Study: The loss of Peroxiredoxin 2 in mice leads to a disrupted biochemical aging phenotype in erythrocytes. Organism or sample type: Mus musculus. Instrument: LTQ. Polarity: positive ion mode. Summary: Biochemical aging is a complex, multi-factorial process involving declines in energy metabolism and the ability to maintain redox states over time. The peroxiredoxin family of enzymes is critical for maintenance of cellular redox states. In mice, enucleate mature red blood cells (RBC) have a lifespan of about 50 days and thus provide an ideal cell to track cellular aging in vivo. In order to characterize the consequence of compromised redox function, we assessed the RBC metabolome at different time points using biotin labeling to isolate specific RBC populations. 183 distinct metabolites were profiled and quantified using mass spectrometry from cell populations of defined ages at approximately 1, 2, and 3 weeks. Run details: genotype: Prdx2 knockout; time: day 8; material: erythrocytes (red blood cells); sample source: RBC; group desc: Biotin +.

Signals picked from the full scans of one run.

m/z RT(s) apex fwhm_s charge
879.5 344 2.4e4 8 -
669.4 344 2.3e4 3 -
905.7 344 2.2e4 4 -
713.4 344 2.2e4 7 -
339.3 344 2.2e4 10 -
590.6 344 2.0e4 2 -
591.4 344 1.9e4 6 -
341.4 344 1.5e4 3 -
561.6 344 1.3e4 5 -
501.4 345 5.5e4 2 -
801.9 345 4.9e4 4 -
807.5 345 4.2e4 4 -
434.5 345 3.9e4 4 -
836.0 345 3.6e4 5 -
846.3 345 3.4e4 4 -
496.3 345 3.2e4 3 -
881.7 345 3.0e4 5 -
793.3 345 3.0e4 6 -
449.3 345 2.8e4 7 -
415.3 345 2.8e4 4 -
712.6 345 2.5e4 4 -
416.1 345 2.2e4 7 -
670.3 345 2.1e4 2 -
497.4 345 2.0e4 9 -
680.3 345 1.9e4 6 -
686.6 345 1.8e4 6 -
887.8 345 1.7e4 5 -
701.1 345 1.5e4 2 -
910.6 345 1.3e4 6 -
592.5 345 1.2e4 7 -
558.4 345 1.1e4 4 -
368.2 345 7.6e4 2 -
718.3 345 4.8e4 8 1
780.2 345 3.5e4 4 -
432.3 345 3.2e4 14 -
916.3 345 2.8e4 3 -
767.6 345 2.5e4 3 -
843.2 345 2.4e4 5 -
667.3 345 2.2e4 4 -
666.1 345 2.2e4 9 -
